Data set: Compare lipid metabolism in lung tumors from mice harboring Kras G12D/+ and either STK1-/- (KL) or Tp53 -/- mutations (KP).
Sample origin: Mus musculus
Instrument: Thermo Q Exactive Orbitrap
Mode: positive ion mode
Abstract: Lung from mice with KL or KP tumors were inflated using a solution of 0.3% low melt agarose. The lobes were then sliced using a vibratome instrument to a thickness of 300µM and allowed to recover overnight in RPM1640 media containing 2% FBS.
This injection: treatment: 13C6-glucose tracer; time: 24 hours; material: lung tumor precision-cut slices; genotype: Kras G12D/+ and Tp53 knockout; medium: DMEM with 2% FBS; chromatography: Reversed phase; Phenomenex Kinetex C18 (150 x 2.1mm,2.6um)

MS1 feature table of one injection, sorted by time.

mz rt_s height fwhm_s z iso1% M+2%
383.246 398 2.6e6 5 1 20 5
320.316 398 2.4e6 5 1 21 -
405.228 398 1.3e6 5 1 20 -
467.277 398 8.9e5 5 1 23 -
485.287 398 8.1e5 5 1 31 -
325.271 398 6.3e5 5 1 17 -
454.374 398 3.2e6 6 1 25 6
540.447 398 2.2e6 5 1 30 6
473.324 398 7.4e5 6 - - -
620.404 398 7.0e5 5 1 34 -
496.421 399 3.1e6 5 1 28 4
652.418 399 1.8e6 6 1 33 9
576.377 399 1.3e6 5 1 22 -
433.331 399 9.3e5 6 1 28 -
590.426 399 8.3e5 7 1 31 -
444.299 399 4.0e6 5 1 19 4
452.394 399 3.3e6 5 1 24 -
532.351 399 3.2e6 5 1 24 4
471.236 399 6.1e5 4 1 22 -
488.325 400 5.0e6 5 1 25 4
364.342 400 4.6e6 5 1 20 2
347.315 400 3.7e6 5 1 21 2
408.368 400 3.4e6 5 1 24 3
449.254 400 1.9e6 5 1 20 -
493.281 400 1.1e6 5 1 24 -
391.342 400 1.6e6 5 1 22 -
351.298 400 9.7e5 6 1 19 -
457.350 400 7.4e5 5 1 22 -
500.277 401 1.2e6 5 1 27 -
386.326 401 7.4e5 6 1 23 -
487.356 402 3.7e6 5 1 26 3
482.324 402 1.0e6 5 1 25 -
581.308 402 7.7e5 5 1 31 -
655.316 402 9.8e5 5 1 41 9
410.347 403 2.3e6 6 1 21 -
363.196 403 8.9e5 7 1 18 -
385.178 403 6.2e5 9 - - -
524.298 403 2.4e6 6 1 26 5
403.232 404 3.1e6 5 1 20 3
329.159 404 1.2e6 5 1 18 -
546.400 404 9.8e5 6 1 31 6
517.329 404 8.9e5 6 1 28 -
570.340 404 7.4e5 6 1 29 -
372.347 404 6.2e5 5 1 29 -
361.222 404 6.1e5 5 1 22 -
497.334 405 4.9e6 7 1 23 3
442.352 405 1.1e6 7 1 28 8
606.370 405 6.3e5 5 1 19 -
516.306 405 3.7e6 6 1 27 5
397.331 405 1.1e6 13 1 26 -
596.392 405 9.3e5 5 1 29 -
519.316 405 6.7e5 6 1 20 -
688.416 406 5.6e6 5 1 34 8
348.274 407 6.8e5 6 1 18 -
445.308 407 1.2e6 5 1 22 -
644.494 407 6.6e5 5 1 43 -
349.295 408 1.3e6 6 1 20 -
366.321 408 1.2e6 5 1 19 -
502.374 408 9.2e5 7 1 26 -
452.277 410 1.5e6 7 1 25 4
559.324 410 7.9e5 5 1 24 -
523.350 411 5.2e6 6 1 24 4
313.321 411 3.0e6 14 1 19 -
542.322 411 1.5e6 5 1 29 -
545.332 411 7.4e5 5 1 22 -
332.321 411 1.8e6 7 1 21 -
600.468 411 9.9e5 5 1 30 8
566.322 412 1.7e6 5 1 30 -
547.350 412 3.3e6 5 1 25 4
568.340 412 3.2e6 5 1 31 2
571.350 412 6.6e5 5 1 30 -
574.340 413 6.4e6 5 1 29 5
592.350 413 3.3e6 5 1 27 7
448.342 413 2.8e6 6 1 28 4
614.332 413 2.0e6 5 1 27 6
398.326 413 1.2e6 6 1 20 -
509.337 413 3.9e6 6 1 26 4
486.349 413 9.6e5 5 - - -
485.334 413 6.5e5 6 1 22 -
458.347 413 6.4e5 6 1 27 -
482.324 414 3.3e6 6 1 24 4
305.268 414 1.7e6 5 1 17 -
322.295 414 6.6e5 6 1 17 -
539.312 415 1.4e6 6 1 22 -
556.442 416 1.3e6 6 1 31 6
478.293 416 2.7e6 6 1 26 4
526.293 417 3.4e6 6 1 28 -
505.302 417 9.9e5 5 1 20 -
529.303 417 5.8e5 5 - - -
524.275 418 1.8e6 5 1 27 -
445.308 418 6.7e6 5 1 23 3
467.290 418 9.8e5 5 1 20 -
410.266 418 7.3e5 5 1 21 -
311.294 419 2.7e6 6 1 21 -
348.274 419 2.0e6 5 1 20 -
326.378 420 6.3e6 9 1 23 2
706.465 420 1.5e6 5 1 43 10
504.334 421 5.3e6 5 1 26 4
486.324 421 5.3e6 5 1 25 4
526.316 421 2.4e6 6 1 23 4
332.321 421 2.2e6 5 1 20 7
468.313 421 2.0e6 5 1 24 4
512.416 421 1.9e6 5 1 26 5
261.242 421 1.3e6 5 1 16 -
542.322 421 3.4e6 6 1 26 -
590.321 421 1.4e6 6 1 32 7
545.333 421 1.0e6 6 1 23 -
547.349 422 6.2e6 5 1 25 4
571.349 422 1.7e6 5 1 26 5
566.321 422 4.7e6 6 1 29 -
569.332 423 8.8e5 6 1 21 -
468.389 425 2.3e6 5 1 24 4
624.387 426 7.6e5 6 1 33 -
548.274 426 1.5e6 6 1 32 6
694.465 426 9.3e5 5 1 34 11
500.274 426 7.0e5 6 1 24 -
529.302 427 1.4e6 5 1 28 -
505.302 427 2.5e6 5 1 20 -
422.324 427 2.4e6 6 1 24 4
481.302 427 7.5e5 6 1 24 -
524.274 428 4.0e6 7 1 27 -
521.332 428 1.7e6 7 1 26 4
509.383 428 1.1e6 6 1 48 -
534.295 428 9.0e5 7 - - -
504.366 428 8.4e5 5 - - -
507.376 428 1.0e6 5 - - -
506.373 428 9.7e5 5 - - -
508.379 428 8.2e5 6 - - -
555.388 428 7.5e5 5 1 27 -
511.390 429 7.9e5 6 1 28 -
505.369 429 7.4e5 6 - - -
638.402 429 2.2e6 6 1 34 8
289.323 430 3.6e6 10 1 20 -
424.363 430 2.3e6 5 1 24 -
307.333 431 4.3e6 12 1 20 2
285.242 432 7.6e5 19 1 20 -
300.290 432 3.4e6 9 1 20 2
699.371 432 7.8e5 7 1 35 13
282.279 433 3.0e6 10 1 20 -
402.357 433 1.0e6 7 1 28 -
438.394 433 7.5e5 5 1 23 -
546.355 433 6.4e5 5 1 27 -
454.293 434 3.3e6 6 1 24 4
457.303 434 7.4e5 5 1 21 -
476.275 434 6.2e5 5 1 22 -
634.369 435 5.8e5 5 1 31 -
580.361 435 4.1e6 6 1 29 5
421.340 435 1.6e6 5 1 22 -
719.533 435 7.8e5 6 1 42 11
351.229 436 2.0e6 5 1 24 -
381.336 436 1.0e6 7 1 30 -
648.384 436 9.2e5 6 1 35 -
583.370 436 6.4e5 6 1 29 -
346.274 436 5.9e6 5 1 23 3
296.295 436 6.5e5 6 1 22 -
597.386 437 3.0e6 6 1 25 6
380.337 437 1.8e6 5 - - -
363.310 437 1.6e6 5 1 23 -
601.334 437 4.0e6 5 1 27 6
623.316 437 2.2e6 4 1 30 8
341.305 437 1.4e6 5 1 22 -
258.279 437 1.1e6 7 1 17 -
417.336 437 1.0e6 5 1 26 -
570.355 437 9.0e5 5 1 33 7
604.344 437 7.7e5 5 1 29 -
586.334 438 1.4e6 5 1 26 13
608.392 439 1.6e6 8 1 33 -
304.321 439 5.9e5 4 1 21 -
507.376 440 3.3e6 6 - - -
511.390 440 2.8e6 6 1 27 -
444.368 440 1.9e6 9 1 34 28
503.362 440 1.6e6 6 - - -
513.396 440 1.4e6 6 1 16 -
548.295 440 7.7e5 8 - - -
509.383 441 3.6e6 6 1 47 -
506.373 441 2.5e6 6 - - -
508.379 441 2.5e6 6 - - -
504.365 441 2.2e6 6 - - -
555.388 441 2.2e6 7 1 28 7
610.408 441 1.1e6 6 1 36 9
505.369 441 2.4e6 6 - - -
520.328 441 1.7e6 7 - - -
478.329 442 5.9e5 6 1 29 12
534.295 443 2.2e6 8 1 33 5
521.331 443 6.6e6 8 1 25 5
525.365 443 2.6e6 6 1 25 5
528.308 443 1.4e6 6 1 31 -
522.355 444 6.4e6 6 1 28 6
319.284 444 2.0e6 5 1 17 -
546.355 444 1.4e6 6 1 25 10
336.311 444 9.9e5 5 1 15 -
322.274 444 6.4e5 5 1 23 -
327.229 444 6.3e5 6 1 22 -
544.337 444 1.0e6 6 - - -
625.417 445 1.3e6 9 1 34 12
315.174 445 1.9e6 6 1 24 -
676.416 445 1.3e6 7 1 33 8
309.349 446 4.7e6 13 1 19 2
336.326 446 3.0e6 6 1 22 2
376.318 446 6.2e5 6 1 22 -
457.303 446 5.1e6 6 1 22 4
302.305 446 1.1e6 12 1 21 -
331.320 446 6.1e5 5 1 16 -
475.297 447 2.8e6 5 1 30 4
476.275 447 2.8e6 6 1 24 4
492.324 447 1.1e6 5 1 31 -
479.285 447 6.7e5 5 1 23 -
638.439 447 6.7e5 5 1 31 -
392.373 449 6.4e5 5 1 20 -
480.308 449 3.2e6 6 1 25 5
504.308 449 1.0e6 6 1 27 7
360.362 450 2.8e6 12 1 28 4
409.331 450 1.1e6 5 1 25 -
275.258 451 1.7e6 5 1 16 -
636.423 452 2.5e6 12 1 33 6
462.298 454 6.0e5 5 1 24 -
352.321 455 3.7e6 6 1 23 3
482.405 455 6.9e5 5 1 24 -
374.303 455 6.2e5 6 1 23 -
525.365 455 6.0e6 6 1 26 6
547.347 455 1.2e6 5 1 23 6
544.337 456 3.0e6 6 1 28 5
694.465 456 2.3e6 5 1 35 9
515.387 456 6.2e6 5 1 26 4
638.439 456 5.0e6 5 1 33 7
414.358 456 2.4e6 6 1 25 5
537.369 456 1.1e6 5 - - -
660.421 456 8.5e5 7 1 33 8
435.347 457 1.5e6 5 1 26 4
417.336 458 4.6e6 5 1 30 4
457.329 458 3.1e6 7 1 28 5
477.393 458 7.2e5 9 1 32 -
399.326 458 1.7e6 6 1 29 4
344.262 458 1.3e6 11 1 20 -
379.238 459 1.2e6 5 1 24 -
438.379 461 6.6e5 6 - - -
502.290 461 2.3e6 6 1 24 5
483.318 461 1.2e6 6 1 24 6
348.289 461 8.0e5 5 1 23 -
473.340 462 2.6e6 5 1 23 3
452.373 462 2.1e6 6 1 29 22
688.499 462 1.7e6 6 1 48 12
360.352 462 7.1e5 8 1 23 -
353.245 462 7.1e5 6 1 27 -
425.287 462 4.2e6 4 1 21 3
403.305 462 3.8e6 6 1 22 -
653.449 462 3.6e6 11 1 31 9
693.455 462 1.8e6 5 - - -
602.371 463 2.9e6 5 1 27 6
301.211 463 2.7e6 7 1 16 6
620.381 463 1.3e6 6 1 31 7
707.457 463 1.1e6 6 1 34 9
365.277 463 7.5e5 10 - - -
642.364 463 1.1e6 6 1 31 -
672.421 464 1.5e6 22 1 35 9
536.335 464 6.5e5 6 1 30 -
355.252 464 5.8e5 6 1 20 -
351.250 465 1.2e6 6 1 21 -
580.397 465 1.1e6 7 1 36 10
439.378 465 6.5e5 8 1 31 -
317.247 466 9.0e5 5 1 21 -
269.247 466 8.6e5 6 1 17 -
329.268 467 8.9e5 8 1 19 -
572.371 467 8.1e5 6 1 34 10
567.343 467 5.9e5 6 1 24 -
545.361 467 2.7e6 7 1 25 -
389.268 469 9.0e5 6 1 23 -
628.499 469 6.3e5 5 1 37 -
514.381 469 1.9e6 5 - - -
485.370 469 8.1e5 6 - - -
553.342 469 7.4e5 6 - - -
504.342 470 2.8e6 6 1 24 4
510.356 470 2.1e6 6 1 27 5
513.366 470 7.7e5 5 1 16 -
360.352 471 8.3e5 5 1 24 -
532.366 472 2.7e6 5 1 31 4
514.355 472 2.3e6 5 1 25 -
554.347 472 1.4e6 5 1 28 -
530.324 472 1.9e6 5 1 28 -
327.232 472 7.6e5 5 1 27 -
280.263 473 1.6e6 5 1 18 -
584.473 473 8.3e5 5 1 33 -
548.371 474 8.5e5 6 1 32 12
523.360 474 9.5e5 6 1 29 -
518.405 474 8.6e5 5 1 30 -
472.334 474 6.3e5 5 - - -
495.322 475 1.7e6 7 1 22 -
441.307 475 1.0e6 5 1 17 -
468.308 475 6.2e5 6 1 23 -
460.280 476 6.1e6 7 1 23 3
440.312 476 3.7e6 6 1 22 5
443.323 476 6.5e5 6 1 18 -
466.389 477 9.2e5 5 1 28 -
379.284 478 7.9e5 5 1 27 -
305.247 478 7.1e5 7 1 22 -
428.373 478 9.0e5 5 1 24 -
482.262 479 5.8e5 8 1 26 -
369.351 479 1.7e6 32 1 29 -
540.447 479 8.3e5 5 1 28 7
506.361 482 6.2e5 7 - - -
508.377 484 9.5e5 6 1 27 -
546.353 485 1.5e6 5 1 25 7
527.381 486 2.8e6 6 1 23 9
972.480 488 6.7e6 4 2 112 -
1295.585 488 3.1e6 4 1 79 32
1273.603 488 2.0e6 4 1 77 28
581.242 488 1.8e6 5 1 36 8
669.330 488 1.4e6 5 1 42 8
686.357 488 1.1e6 5 1 40 -
1296.086 488 1.0e6 4 2 234 -
705.342 488 1.0e6 6 1 38 11
977.435 488 9.4e5 4 2 110 -
684.396 488 7.7e5 14 - - -
659.787 488 7.1e5 5 - - -
1291.131 488 3.1e6 4 1 42 -
656.808 488 3.0e6 5 2 79 -
675.260 488 2.8e6 6 1 35 7
974.958 488 2.7e6 4 2 109 -
1293.106 488 1.0e6 4 2 152 -
666.330 488 7.7e5 6 1 39 -
668.347 489 1.1e6 6 1 31 8
679.474 489 7.7e5 8 - - -
669.486 489 8.5e5 9 1 33 10
678.470 490 2.0e6 8 - - -
608.393 491 1.1e6 6 1 37 8
622.408 492 3.2e6 7 1 34 9
625.418 492 9.7e5 6 1 32 10
504.306 492 7.3e5 5 1 34 -
892.562 492 7.8e5 4 1 53 14
636.461 492 6.4e5 13 1 36 13
580.361 497 7.1e5 6 1 29 -
549.363 499 3.9e6 5 1 27 9
562.327 499 9.5e5 5 1 27 7
504.307 504 3.3e6 6 1 26 5
963.642 504 1.7e6 4 1 49 17
703.539 504 1.6e6 10 1 41 11
985.624 504 7.1e5 4 1 52 17
680.450 505 1.3e6 6 1 35 9
526.288 505 7.5e5 8 1 23 5
523.325 506 2.0e6 6 1 31 5
560.391 506 6.5e5 6 1 30 7
669.332 506 8.4e5 5 1 38 6
666.472 511 5.8e5 5 1 34 11
543.419 514 2.5e6 6 1 29 5
678.471 516 2.7e6 17 1 39 10
681.481 516 6.1e5 17 1 33 14
673.590 525 2.2e6 6 1 48 11
849.695 525 1.5e6 6 1 55 16
900.714 525 6.4e5 6 1 32 10
607.498 525 6.2e5 5 1 44 8
530.358 526 7.9e5 6 1 28 -
565.400 527 4.8e6 6 1 29 5
508.376 528 3.9e6 5 1 30 4
542.412 528 1.1e6 5 - - -
538.387 528 8.2e5 5 1 31 8
511.283 528 7.4e5 7 1 29 -
510.392 529 1.6e6 5 1 32 3
501.372 533 2.8e6 6 1 31 6
523.353 533 1.2e6 6 1 26 4
654.333 537 1.5e6 6 1 39 8
637.306 537 1.1e6 6 1 36 7
771.647 539 1.7e6 4 1 44 12
793.629 539 8.7e5 4 1 45 12
655.585 549 1.5e6 5 1 42 8
755.561 551 9.8e5 4 1 44 9
791.563 551 9.0e5 19 - - -
760.516 551 8.7e5 5 1 48 -
771.646 555 4.8e6 4 1 49 12
793.628 555 1.9e6 4 1 52 12
552.403 557 8.1e5 5 1 29 10
790.560 558 1.9e6 19 - - -
657.235 564 6.2e5 6 1 30 7
619.614 567 1.2e6 4 1 44 10
788.544 571 1.0e6 13 1 47 -
508.436 572 2.0e6 7 1 35 19
925.520 577 6.3e5 5 1 43 -
823.657 581 3.2e6 4 1 61 18
1073.924 581 1.1e6 6 1 82 29
604.433 581 6.7e5 5 1 32 17
849.694 582 1.3e6 60 1 61 -
900.713 582 8.4e5 84 - - -
622.444 583 1.8e6 5 1 36 10
674.592 585 8.6e5 59 - - -
673.589 587 1.8e6 59 - - -
803.543 590 1.8e6 4 1 49 13
606.476 591 1.5e6 5 1 36 6
844.739 597 5.7e6 64 1 58 17
968.770 597 3.0e6 63 1 65 -
746.532 598 9.6e5 31 - - -
927.535 600 7.3e5 6 1 49 -
832.958 602 1.8e6 5 2 78 -
854.940 602 6.0e5 5 2 85 -
1686.892 602 6.0e5 5 1 91 49
512.197 603 1.7e6 5 1 25 4
1153.720 603 1.0e6 6 1 57 24
749.543 603 1.2e6 6 1 46 10
860.313 603 6.7e5 5 1 40 13
759.929 605 1.1e6 6 2 85 -
510.451 606 3.6e6 6 1 33 21
657.234 606 2.7e6 5 1 28 7
